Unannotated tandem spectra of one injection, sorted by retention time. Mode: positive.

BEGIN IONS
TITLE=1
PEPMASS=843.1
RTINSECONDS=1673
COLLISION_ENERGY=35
245.0 25
388.3 17
418.4 16
484.1 16
502.5 15
521.3 62
604.5 30
636.1 48
637.0 34
639.2 7
680.5 11
681.2 54
721.3 26
741.1 58
771.3 14
809.3 23
825.2 61
834.1 100
END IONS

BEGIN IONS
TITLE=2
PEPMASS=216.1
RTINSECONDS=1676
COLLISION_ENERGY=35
126.0 28
198.0 100
END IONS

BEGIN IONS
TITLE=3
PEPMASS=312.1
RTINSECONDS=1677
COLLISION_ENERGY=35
114.9 3
116.0 2
132.9 7
149.9 4
169.0 9
180.0 5
197.1 54
213.1 24
230.8 4
248.9 100
266.1 3
267.2 2
276.1 2
277.0 3
294.2 41
294.9 12
297.0 2
303.2 2
END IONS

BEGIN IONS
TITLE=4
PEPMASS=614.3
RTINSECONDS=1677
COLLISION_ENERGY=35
214.7 31
308.4 17
400.6 26
411.8 14
416.1 25
434.1 13
436.9 14
452.3 11
453.2 22
468.3 27
485.1 30
497.0 21
536.5 16
540.4 29
582.8 19
596.3 91
597.3 100
602.3 43
END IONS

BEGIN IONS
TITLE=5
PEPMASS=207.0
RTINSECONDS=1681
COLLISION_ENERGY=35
88.9 4
133.0 8
145.1 5
147.0 3
151.0 19
160.9 22
165.0 2
175.0 3
175.9 11
179.1 7
188.8 100
190.1 2
END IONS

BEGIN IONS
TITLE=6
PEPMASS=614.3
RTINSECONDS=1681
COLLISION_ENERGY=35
249.4 16
449.4 14
452.1 31
467.2 14
483.1 26
493.0 21
495.0 23
499.4 33
501.3 27
509.5 23
510.8 28
554.1 18
578.4 17
579.3 39
595.0 28
596.2 100
597.4 46
605.2 87
END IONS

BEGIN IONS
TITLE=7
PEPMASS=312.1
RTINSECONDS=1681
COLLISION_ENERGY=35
132.9 3
169.1 5
197.0 32
213.1 12
231.1 3
248.9 100
265.9 3
277.0 3
293.5 3
294.2 19
294.8 18
296.7 2
303.0 3
END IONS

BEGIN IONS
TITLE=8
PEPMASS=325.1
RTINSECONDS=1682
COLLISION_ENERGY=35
212.1 5
268.1 100
269.2 21
288.8 5
307.2 3
316.3 2
END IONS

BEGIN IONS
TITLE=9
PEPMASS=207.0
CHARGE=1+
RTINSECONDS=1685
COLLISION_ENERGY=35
88.8 3
133.0 8
145.0 5
147.0 2
151.1 14
160.9 30
164.0 2
174.9 2
176.0 9
179.0 4
188.8 100
END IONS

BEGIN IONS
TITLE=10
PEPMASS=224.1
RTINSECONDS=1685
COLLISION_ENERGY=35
188.8 3
206.8 100
END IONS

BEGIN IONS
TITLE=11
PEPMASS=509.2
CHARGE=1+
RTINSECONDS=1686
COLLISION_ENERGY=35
159.9 77
172.1 20
190.0 58
191.1 47
214.1 22
238.1 33
256.1 26
280.2 43
298.2 36
316.1 19
424.2 23
430.2 51
442.3 40
448.4 100
460.2 60
466.1 62
478.3 43
491.3 33
END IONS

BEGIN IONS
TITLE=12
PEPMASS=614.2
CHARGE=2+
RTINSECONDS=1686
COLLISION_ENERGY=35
407.7 36
408.5 36
427.3 30
433.1 30
434.6 31
451.8 34
481.3 29
510.9 45
564.0 36
570.3 54
586.1 37
596.6 100
695.6 28
715.5 31
726.9 43
770.6 79
834.8 32
1029.4 63
END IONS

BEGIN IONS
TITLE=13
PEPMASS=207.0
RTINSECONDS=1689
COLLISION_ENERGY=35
88.9 5
132.9 9
145.0 7
147.0 3
150.9 19
160.9 29
163.1 2
164.2 4
165.1 3
174.9 2
175.9 16
179.1 7
188.3 12
189.0 100
END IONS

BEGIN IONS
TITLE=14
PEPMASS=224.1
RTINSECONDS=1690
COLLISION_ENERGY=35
178.1 2
188.9 3
206.8 100
END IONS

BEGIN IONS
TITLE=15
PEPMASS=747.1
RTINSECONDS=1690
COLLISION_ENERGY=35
227.1 22
230.0 24
482.2 74
501.3 20
567.0 39
614.2 55
622.4 21
625.4 20
630.3 24
675.5 32
682.0 29
718.0 46
725.1 38
726.4 26
728.3 30
729.5 65
730.3 37
735.0 100
END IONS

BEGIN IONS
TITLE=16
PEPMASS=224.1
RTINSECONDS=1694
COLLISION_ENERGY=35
178.2 2
188.6 3
206.8 100
END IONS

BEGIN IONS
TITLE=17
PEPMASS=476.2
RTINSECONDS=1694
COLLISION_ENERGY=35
134.0 2
152.1 14
170.0 19
332.2 2
363.1 23
396.2 2
414.4 7
422.1 4
440.3 13
458.2 100
END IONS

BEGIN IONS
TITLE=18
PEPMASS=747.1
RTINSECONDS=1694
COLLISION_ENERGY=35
497.3 33
519.7 95
547.9 29
554.4 34
566.9 75
599.9 61
600.6 60
614.2 56
620.0 32
631.3 30
649.2 31
656.2 36
658.8 46
665.5 28
693.9 29
702.3 50
728.3 100
729.4 42
END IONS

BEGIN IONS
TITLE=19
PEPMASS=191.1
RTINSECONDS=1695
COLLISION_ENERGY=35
147.9 11
160.0 100
END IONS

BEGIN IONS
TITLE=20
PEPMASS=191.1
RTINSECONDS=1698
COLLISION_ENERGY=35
148.0 11
160.0 100
END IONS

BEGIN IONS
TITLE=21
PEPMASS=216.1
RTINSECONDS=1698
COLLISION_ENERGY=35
125.9 28
198.0 100
END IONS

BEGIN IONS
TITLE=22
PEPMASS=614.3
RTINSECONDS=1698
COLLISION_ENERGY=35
197.1 4
291.0 6
343.3 100
347.3 6
350.4 4
411.5 4
414.3 25
422.0 6
450.1 33
467.3 6
468.3 21
515.4 4
551.2 4
575.2 7
586.0 5
586.6 5
596.3 50
597.3 11
END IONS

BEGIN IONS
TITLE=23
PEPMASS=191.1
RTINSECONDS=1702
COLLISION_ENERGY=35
148.1 12
160.0 100
END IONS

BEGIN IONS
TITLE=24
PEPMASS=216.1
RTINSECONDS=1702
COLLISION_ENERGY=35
125.9 28
198.0 100
END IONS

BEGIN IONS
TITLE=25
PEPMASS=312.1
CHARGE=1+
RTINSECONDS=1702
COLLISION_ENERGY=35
197.0 15
213.2 6
231.0 4
248.9 100
266.0 4
276.1 2
293.6 4
294.2 27
294.9 19
296.5 3
303.1 3
305.6 3
END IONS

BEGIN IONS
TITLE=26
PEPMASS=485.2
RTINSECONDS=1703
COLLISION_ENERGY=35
175.0 23
190.9 60
244.2 23
304.4 19
310.1 17
313.3 23
323.3 78
353.3 27
380.2 48
433.2 27
441.0 41
450.6 20
454.0 26
463.5 19
466.2 17
467.1 77
468.4 100
476.6 22
END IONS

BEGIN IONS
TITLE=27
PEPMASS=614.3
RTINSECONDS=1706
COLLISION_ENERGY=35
197.2 3
343.2 100
384.4 3
414.3 33
422.2 14
432.0 4
450.2 50
451.8 4
468.2 18
484.3 3
514.5 2
548.2 5
556.7 4
560.0 5
578.2 5
579.4 3
596.2 19
601.4 3
END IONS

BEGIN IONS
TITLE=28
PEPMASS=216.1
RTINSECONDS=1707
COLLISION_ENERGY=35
126.0 28
198.0 100
END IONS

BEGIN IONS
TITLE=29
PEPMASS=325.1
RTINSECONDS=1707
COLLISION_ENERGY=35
212.0 3
268.2 100
269.2 20
289.0 5
307.1 3
316.0 4
END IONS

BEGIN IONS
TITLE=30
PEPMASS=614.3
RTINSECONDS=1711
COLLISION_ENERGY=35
196.9 4
326.4 3
343.2 100
351.0 2
397.2 2
414.3 11
415.6 3
422.3 12
450.1 51
468.2 24
517.1 2
518.2 3
579.4 4
595.5 6
596.3 16
597.3 9
604.5 4
605.7 9
END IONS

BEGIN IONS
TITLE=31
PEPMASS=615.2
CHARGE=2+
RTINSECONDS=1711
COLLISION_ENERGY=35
343.2 25
344.3 7
414.3 6
415.3 2
423.2 2
450.2 9
451.1 3
453.3 100
468.3 5
469.4 2
564.6 2
579.3 3
596.5 3
597.4 18
598.3 2
END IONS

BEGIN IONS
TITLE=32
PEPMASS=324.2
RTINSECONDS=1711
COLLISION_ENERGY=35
212.1 4
268.1 100
306.1 4
END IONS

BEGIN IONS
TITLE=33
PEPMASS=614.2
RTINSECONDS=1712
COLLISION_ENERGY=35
197.0 6
325.4 4
326.3 2
343.3 100
414.3 17
420.9 4
422.1 5
450.2 35
468.2 22
499.3 2
506.2 3
507.7 2
553.8 3
569.9 3
579.3 2
581.8 2
596.1 23
597.1 7
END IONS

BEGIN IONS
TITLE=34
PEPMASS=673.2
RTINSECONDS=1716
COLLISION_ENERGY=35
372.3 21
420.7 20
468.4 63
484.2 30
486.3 35
493.5 25
539.8 25
541.2 100
557.8 18
606.9 27
607.5 20
610.2 19
637.0 31
654.4 36
655.2 52
656.6 25
661.8 26
663.8 32
END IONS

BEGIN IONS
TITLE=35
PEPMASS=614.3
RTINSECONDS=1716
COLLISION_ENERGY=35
343.2 100
403.2 5
414.3 24
422.2 13
450.1 49
467.2 4
468.4 16
523.8 11
541.2 5
557.3 3
573.4 5
578.2 7
579.3 3
587.7 5
596.3 30
597.4 9
602.2 4
604.1 4
END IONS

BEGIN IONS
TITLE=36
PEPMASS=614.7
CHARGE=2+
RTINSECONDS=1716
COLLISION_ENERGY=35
343.2 15
344.3 4
414.3 3
422.1 2
450.2 8
451.2 2
453.2 100
468.3 4
554.3 2
579.4 3
596.1 4
597.3 25
598.4 2
END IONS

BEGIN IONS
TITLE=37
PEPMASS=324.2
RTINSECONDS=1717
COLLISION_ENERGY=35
212.1 3
268.2 100
306.1 5
END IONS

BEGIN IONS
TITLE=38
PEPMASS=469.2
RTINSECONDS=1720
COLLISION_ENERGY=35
147.9 25
160.0 100
172.0 20
184.1 19
190.0 33
191.0 62
202.0 18
214.0 17
226.1 20
256.1 17
353.2 35
390.2 20
402.1 20
408.2 34
420.3 12
426.1 21
438.3 16
451.2 14
END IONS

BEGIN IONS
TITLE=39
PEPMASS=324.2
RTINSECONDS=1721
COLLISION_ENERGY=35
212.1 3
268.2 100
306.1 4
END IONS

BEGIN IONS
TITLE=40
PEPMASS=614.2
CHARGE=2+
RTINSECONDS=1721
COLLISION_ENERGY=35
246.0 9
343.2 100
414.4 21
422.2 11
433.2 9
450.2 52
468.1 27
525.4 15
546.9 10
569.0 9
580.9 13
596.2 50
597.4 12
606.7 10
627.2 8
696.6 10
729.8 9
969.6 9
END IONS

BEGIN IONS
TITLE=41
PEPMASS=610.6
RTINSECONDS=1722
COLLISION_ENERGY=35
317.3 16
355.1 16
360.6 13
370.4 17
384.8 21
420.4 11
424.3 12
441.4 15
448.3 71
474.2 13
550.7 34
568.4 13
574.2 15
575.4 18
582.7 30
592.1 13
593.6 100
595.4 28
END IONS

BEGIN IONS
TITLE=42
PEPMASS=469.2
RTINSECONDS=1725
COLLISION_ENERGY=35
147.9 17
160.0 100
172.1 17
184.0 18
190.0 27
191.1 74
202.1 15
214.1 15
226.1 16
238.1 13
256.2 14
353.2 31
390.2 17
408.2 40
420.2 12
426.2 22
438.3 18
451.3 13
END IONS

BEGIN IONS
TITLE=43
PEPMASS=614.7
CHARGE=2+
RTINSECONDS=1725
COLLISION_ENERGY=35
343.2 12
344.3 3
414.3 2
450.2 7
451.3 2
453.2 100
468.4 4
554.3 2
572.4 2
579.3 4
596.5 5
597.3 20
END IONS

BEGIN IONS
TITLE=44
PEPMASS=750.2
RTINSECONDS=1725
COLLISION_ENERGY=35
409.1 31
446.4 60
492.2 35
505.6 34
507.3 31
527.8 40
544.5 39
579.1 43
603.2 52
635.6 58
638.0 70
649.8 42
705.2 38
713.5 28
728.4 36
731.6 33
732.9 68
735.6 100
END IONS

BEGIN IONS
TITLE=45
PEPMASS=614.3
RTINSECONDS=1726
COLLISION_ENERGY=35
197.0 3
326.3 2
343.3 100
414.4 19
422.2 12
450.1 48
467.7 3
468.4 21
486.6 2
532.8 3
556.6 2
573.5 5
576.8 3
578.4 5
585.1 3
595.8 8
596.4 16
597.7 3
END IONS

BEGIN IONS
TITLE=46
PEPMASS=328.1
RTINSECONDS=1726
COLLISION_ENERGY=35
310.1 100
END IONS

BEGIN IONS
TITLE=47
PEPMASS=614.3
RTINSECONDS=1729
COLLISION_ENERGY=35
197.1 3
326.0 5
343.2 100
414.4 25
422.2 11
450.2 60
453.2 2
468.3 17
547.8 2
554.2 2
577.9 3
579.2 3
585.0 5
596.2 19
597.2 9
598.8 3
606.0 3
606.7 2
END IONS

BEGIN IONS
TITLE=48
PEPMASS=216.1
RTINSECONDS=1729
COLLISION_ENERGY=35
126.0 32
198.1 100
END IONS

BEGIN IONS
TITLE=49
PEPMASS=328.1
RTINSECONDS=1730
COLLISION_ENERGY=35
310.1 100
END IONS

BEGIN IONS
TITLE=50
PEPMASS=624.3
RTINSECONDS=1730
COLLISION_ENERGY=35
265.1 87
390.2 12
406.4 13
409.0 28
426.8 40
439.5 12
440.4 13
444.2 28
445.0 46
464.2 22
477.2 13
480.8 17
548.2 17
562.0 13
579.8 12
606.3 100
607.0 30
615.4 12
END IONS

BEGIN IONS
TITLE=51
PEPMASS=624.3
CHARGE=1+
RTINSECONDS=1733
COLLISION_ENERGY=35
265.1 100
340.4 13
426.1 16
427.1 42
444.7 45
462.3 14
512.6 14
548.0 12
550.2 12
588.6 16
594.8 13
598.8 13
605.8 38
606.6 54
607.6 13
610.8 13
612.3 37
616.0 17
END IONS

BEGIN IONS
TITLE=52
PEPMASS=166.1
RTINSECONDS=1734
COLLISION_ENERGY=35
119.9 100
149.0 5
END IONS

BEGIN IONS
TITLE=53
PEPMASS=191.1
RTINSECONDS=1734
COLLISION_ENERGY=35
148.0 12
160.0 100
END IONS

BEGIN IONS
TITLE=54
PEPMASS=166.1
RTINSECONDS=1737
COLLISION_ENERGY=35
119.9 100
148.9 5
END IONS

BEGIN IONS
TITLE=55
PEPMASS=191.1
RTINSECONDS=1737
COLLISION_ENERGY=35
148.0 13
160.0 100
END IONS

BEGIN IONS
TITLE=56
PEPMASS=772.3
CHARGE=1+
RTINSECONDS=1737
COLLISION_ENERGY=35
247.0 12
265.2 100
409.2 18
426.8 30
444.7 5
570.9 2
573.6 3
589.1 3
607.1 3
643.2 5
666.7 2
754.0 4
END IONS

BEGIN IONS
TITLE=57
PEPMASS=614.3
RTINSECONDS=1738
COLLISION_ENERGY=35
309.2 10
343.2 100
371.3 14
387.4 13
414.3 12
422.2 11
432.2 11
439.7 11
450.2 17
468.3 12
479.3 29
486.5 11
533.0 19
573.9 15
578.1 24
596.2 76
597.2 42
605.2 17
END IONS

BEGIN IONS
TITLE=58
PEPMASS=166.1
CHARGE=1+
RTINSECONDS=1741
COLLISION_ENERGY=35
119.9 100
148.9 5
END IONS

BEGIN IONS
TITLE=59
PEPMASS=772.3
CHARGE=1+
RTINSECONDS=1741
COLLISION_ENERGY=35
229.0 2
247.1 17
265.1 100
409.2 10
426.8 23
444.3 2
444.9 3
588.9 4
610.4 2
END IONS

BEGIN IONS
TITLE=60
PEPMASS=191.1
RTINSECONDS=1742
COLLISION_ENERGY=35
147.9 11
160.0 100
END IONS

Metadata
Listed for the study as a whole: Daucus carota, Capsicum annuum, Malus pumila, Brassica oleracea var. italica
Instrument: LTQ-FT (Thermo Fisher Scientific)
Sample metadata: isolate: KDRI2022_SE62_KP010; tissue: peeled fruit; organism: Citrus unshiu
Study: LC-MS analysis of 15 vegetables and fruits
